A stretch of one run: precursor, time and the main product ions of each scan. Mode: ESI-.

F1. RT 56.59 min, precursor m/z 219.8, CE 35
<peaks>
160.1,4
173.0,10
176.1,4
201.6,100
202.3,10
204.1,6
219.8,11
</peaks>

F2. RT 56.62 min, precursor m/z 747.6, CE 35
<peaks>
687.5,100
</peaks>

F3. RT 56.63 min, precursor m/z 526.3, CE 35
<peaks>
466.3,100
490.2,5
</peaks>

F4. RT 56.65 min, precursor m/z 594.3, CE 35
<peaks>
534.4,100
</peaks>

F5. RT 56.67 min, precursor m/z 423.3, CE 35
<peaks>
359.3,100
377.1,92
386.2,4
</peaks>

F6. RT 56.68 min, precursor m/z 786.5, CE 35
<peaks>
281.3,5
417.3,7
419.3,12
420.2,4
699.4,100
700.5,61
</peaks>

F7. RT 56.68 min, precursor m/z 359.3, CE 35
<peaks>
209.1,100
211.2,6
221.1,87
227.1,5
243.1,7
245.2,30
341.2,8
</peaks>

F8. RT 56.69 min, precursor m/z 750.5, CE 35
<peaks>
689.8,14
690.6,100
</peaks>

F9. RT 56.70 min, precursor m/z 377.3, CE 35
<peaks>
161.1,8
262.9,6
287.3,11
289.4,6
297.2,100
298.2,14
339.1,6
341.3,22
342.1,16
348.5,8
359.3,76
360.6,7
377.1,5
</peaks>

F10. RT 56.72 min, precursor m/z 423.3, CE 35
<peaks>
359.3,85
377.0,100
</peaks>

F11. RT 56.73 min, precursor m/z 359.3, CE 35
<peaks>
209.1,100
211.1,6
221.2,83
243.2,7
245.2,34
341.2,6
</peaks>

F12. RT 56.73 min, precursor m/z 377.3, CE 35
<peaks>
247.1,6
275.3,4
297.2,53
298.1,13
303.3,5
315.5,5
331.2,4
341.2,12
342.0,6
348.3,11
359.3,100
360.4,16
</peaks>

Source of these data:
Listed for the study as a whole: food metagenome, blank sample
Acquired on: LTQ-FT (Thermo Fisher Scientific)
This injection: food: Bread; organism: food metagenome
Project: Untargeted metabolome analysis of foods using LC-MS (1)
